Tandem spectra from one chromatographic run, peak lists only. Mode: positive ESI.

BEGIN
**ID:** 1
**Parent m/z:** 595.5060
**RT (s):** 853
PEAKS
121.102 | 0.02
135.119 | 0.03
265.250 | 0.03
278.001 | 0.03
288.936 | 0.02
297.141 | 0.03
395.020 | 0.03
463.206 | 0.02
468.993 | 0.03
473.428 | 0.02
510.565 | 0.04
546.501 | 0.05
574.530 | 0.04
593.221 | 0.02
593.505 | 0.04
593.657 | 0.06
593.757 | 0.05
595.504 | 1.00
END

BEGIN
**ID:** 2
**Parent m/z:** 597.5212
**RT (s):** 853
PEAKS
135.000 | 0.04
156.076 | 0.03
277.137 | 0.03
291.210 | 0.02
312.298 | 0.02
331.192 | 0.02
362.910 | 0.03
380.239 | 0.04
464.969 | 0.04
467.806 | 0.04
531.260 | 0.02
531.467 | 0.03
534.217 | 0.03
576.539 | 0.02
583.385 | 0.04
593.735 | 0.03
595.506 | 0.75
597.522 | 1.00
END

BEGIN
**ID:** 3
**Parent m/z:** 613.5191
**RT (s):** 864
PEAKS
226.950 | 0.05
325.212 | 0.04
326.257 | 0.04
335.293 | 0.04
338.950 | 0.04
371.135 | 0.06
386.845 | 0.04
486.971 | 0.08
501.391 | 0.04
514.767 | 0.06
545.194 | 0.04
572.521 | 0.04
592.588 | 0.04
610.513 | 0.05
611.350 | 0.04
611.440 | 0.06
611.508 | 0.52
613.514 | 1.00
END

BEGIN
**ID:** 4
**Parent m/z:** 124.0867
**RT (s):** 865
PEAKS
107.043 | 0.02
124.087 | 1.00
END

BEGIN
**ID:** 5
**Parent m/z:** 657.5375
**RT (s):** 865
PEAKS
226.952 | 0.03
241.117 | 0.03
289.183 | 0.03
308.261 | 0.03
352.910 | 0.03
358.285 | 0.03
410.847 | 0.02
463.464 | 0.03
510.312 | 0.03
513.334 | 0.04
548.517 | 0.03
637.523 | 0.03
638.107 | 0.03
642.552 | 0.03
654.509 | 0.06
655.389 | 0.02
655.527 | 0.65
657.544 | 1.00
END

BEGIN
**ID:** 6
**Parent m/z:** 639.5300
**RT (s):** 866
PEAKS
101.069 | 0.03
330.251 | 0.09
637.424 | 0.02
637.516 | 0.72
639.531 | 1.00
END

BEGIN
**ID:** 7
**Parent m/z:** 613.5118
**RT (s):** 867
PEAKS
102.077 | 0.05
135.001 | 0.05
136.053 | 0.04
143.099 | 0.04
265.270 | 0.04
290.129 | 0.03
331.259 | 0.06
377.315 | 0.06
411.198 | 0.04
437.454 | 0.06
502.479 | 0.05
545.169 | 0.04
599.790 | 0.04
610.063 | 0.05
610.479 | 0.05
611.500 | 0.26
611.589 | 0.04
613.518 | 1.00
END

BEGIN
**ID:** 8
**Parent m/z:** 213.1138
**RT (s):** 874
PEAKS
90.058 | 0.05
130.070 | 0.11
133.073 | 0.07
135.119 | 0.09
173.090 | 0.20
213.115 | 1.00
END

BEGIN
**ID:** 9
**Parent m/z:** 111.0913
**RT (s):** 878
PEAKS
101.013 | 0.08
111.092 | 1.00
END

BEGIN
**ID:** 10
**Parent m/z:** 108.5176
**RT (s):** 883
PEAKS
82.999 | 0.25
87.004 | 1.00
88.005 | 0.53
96.009 | 0.28
97.008 | 0.28
106.001 | 0.22
END

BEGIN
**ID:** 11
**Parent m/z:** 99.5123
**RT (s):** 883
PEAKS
79.996 | 0.05
84.045 | 0.05
87.004 | 0.21
88.004 | 0.50
89.002 | 0.07
91.010 | 0.06
92.946 | 0.05
96.009 | 0.06
97.010 | 1.00
98.007 | 0.22
END

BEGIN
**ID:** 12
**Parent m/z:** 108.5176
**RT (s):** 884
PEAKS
86.005 | 0.73
87.002 | 0.51
88.007 | 0.65
96.007 | 0.75
96.999 | 0.49
98.013 | 1.00
106.016 | 0.65
END

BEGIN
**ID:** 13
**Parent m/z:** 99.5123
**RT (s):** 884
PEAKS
78.999 | 0.06
83.995 | 0.08
87.006 | 0.09
88.005 | 0.48
88.999 | 0.19
96.009 | 0.10
97.008 | 1.00
98.009 | 0.19
END

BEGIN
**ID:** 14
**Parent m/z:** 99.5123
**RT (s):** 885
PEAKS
74.937 | 0.07
78.998 | 0.08
87.005 | 0.20
88.004 | 0.30
89.000 | 0.04
90.948 | 0.03
93.000 | 0.04
96.009 | 0.19
97.009 | 1.00
98.008 | 0.19
END

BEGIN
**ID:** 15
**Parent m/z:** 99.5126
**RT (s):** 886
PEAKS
78.998 | 0.12
81.884 | 0.09
87.005 | 0.27
88.004 | 0.12
88.035 | 0.03
89.006 | 0.07
90.948 | 0.05
92.947 | 0.03
96.010 | 0.45
97.009 | 1.00
97.040 | 0.08
98.004 | 0.23
END

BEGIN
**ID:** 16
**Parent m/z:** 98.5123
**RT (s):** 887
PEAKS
86.007 | 0.07
87.005 | 1.00
88.003 | 0.07
90.942 | 0.09
95.013 | 0.09
96.009 | 0.65
97.009 | 0.29
END

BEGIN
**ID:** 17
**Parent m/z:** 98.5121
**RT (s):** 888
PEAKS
77.999 | 0.10
86.006 | 0.15
87.004 | 1.00
87.048 | 0.02
88.003 | 0.07
90.947 | 0.07
95.011 | 0.09
96.010 | 0.77
97.009 | 0.16
END

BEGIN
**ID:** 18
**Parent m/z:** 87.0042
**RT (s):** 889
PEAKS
76.996 | 0.29
87.004 | 1.00
END

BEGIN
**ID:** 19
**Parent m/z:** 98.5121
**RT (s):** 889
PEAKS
77.997 | 0.05
86.006 | 0.05
87.004 | 0.81
88.004 | 0.06
90.947 | 0.06
95.011 | 0.08
96.009 | 1.00
97.011 | 0.15
END

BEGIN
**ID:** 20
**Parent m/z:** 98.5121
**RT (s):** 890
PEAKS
78.001 | 0.03
78.998 | 0.02
86.007 | 0.05
87.004 | 1.00
90.006 | 0.03
90.947 | 0.03
95.013 | 0.07
96.009 | 0.94
97.010 | 0.11
END

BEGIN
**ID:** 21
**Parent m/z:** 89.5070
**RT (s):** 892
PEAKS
77.999 | 0.08
86.007 | 0.07
87.004 | 1.00
88.005 | 0.03
END

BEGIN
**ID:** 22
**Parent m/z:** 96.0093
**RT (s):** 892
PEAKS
81.997 | 0.44
86.006 | 1.00
87.007 | 0.19
93.007 | 0.25
94.008 | 0.26
96.007 | 0.19
END

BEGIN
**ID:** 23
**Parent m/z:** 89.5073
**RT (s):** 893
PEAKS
77.999 | 0.10
86.007 | 0.08
87.004 | 1.00
END

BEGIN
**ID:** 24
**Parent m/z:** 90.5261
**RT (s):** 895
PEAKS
77.998 | 0.04
87.004 | 1.00
88.005 | 0.02
88.023 | 0.07
END

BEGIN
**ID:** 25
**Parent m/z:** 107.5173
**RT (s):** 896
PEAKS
77.002 | 0.26
78.013 | 0.16
86.006 | 0.54
87.003 | 0.43
88.952 | 0.14
93.021 | 0.26
95.010 | 1.00
96.012 | 0.16
97.994 | 0.21
98.013 | 0.18
102.024 | 0.34
104.012 | 0.29
END

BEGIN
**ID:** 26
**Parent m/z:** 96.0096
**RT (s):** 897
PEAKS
77.999 | 0.04
86.007 | 0.12
87.004 | 1.00
90.949 | 0.07
96.010 | 0.56
END

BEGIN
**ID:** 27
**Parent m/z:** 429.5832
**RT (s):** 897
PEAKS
84.081 | 0.69
86.098 | 0.44
110.071 | 0.52
129.104 | 1.00
147.121 | 0.55
160.113 | 0.49
167.091 | 0.72
211.146 | 0.64
228.929 | 0.44
232.930 | 0.60
261.150 | 0.42
275.901 | 0.48
277.135 | 0.48
325.219 | 0.58
366.151 | 0.49
378.826 | 0.45
421.188 | 0.57
427.005 | 0.43
END

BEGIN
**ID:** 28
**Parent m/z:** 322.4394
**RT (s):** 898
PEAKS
84.076 | 0.27
86.096 | 0.42
110.072 | 0.26
112.089 | 0.47
129.097 | 0.38
136.075 | 0.34
147.122 | 0.34
179.122 | 0.28
235.805 | 0.28
236.111 | 0.38
299.372 | 0.28
301.836 | 0.36
310.855 | 0.35
311.169 | 0.33
312.664 | 0.26
317.937 | 0.27
318.183 | 1.00
318.667 | 0.25
END

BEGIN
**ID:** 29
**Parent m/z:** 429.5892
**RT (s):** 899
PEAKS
86.096 | 0.39
109.105 | 0.40
110.071 | 1.00
114.040 | 0.64
120.081 | 0.38
130.085 | 0.40
184.150 | 0.53
198.124 | 0.39
226.128 | 0.39
291.864 | 0.38
313.120 | 0.41
326.128 | 0.42
353.157 | 0.44
379.662 | 0.47
380.325 | 0.38
387.363 | 0.61
421.212 | 0.46
425.165 | 0.38
END

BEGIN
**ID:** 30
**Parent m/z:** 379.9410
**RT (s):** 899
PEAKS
86.098 | 0.32
87.053 | 0.26
110.070 | 0.20
116.073 | 0.17
120.080 | 0.24
139.067 | 0.21
157.100 | 0.16
160.047 | 0.20
175.078 | 0.17
175.118 | 1.00
207.011 | 0.17
248.138 | 0.16
265.804 | 0.22
345.426 | 0.17
355.192 | 0.85
365.197 | 0.20
365.886 | 0.19
374.184 | 0.18
END

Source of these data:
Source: Mus musculus
Instrument: maXis
Preparation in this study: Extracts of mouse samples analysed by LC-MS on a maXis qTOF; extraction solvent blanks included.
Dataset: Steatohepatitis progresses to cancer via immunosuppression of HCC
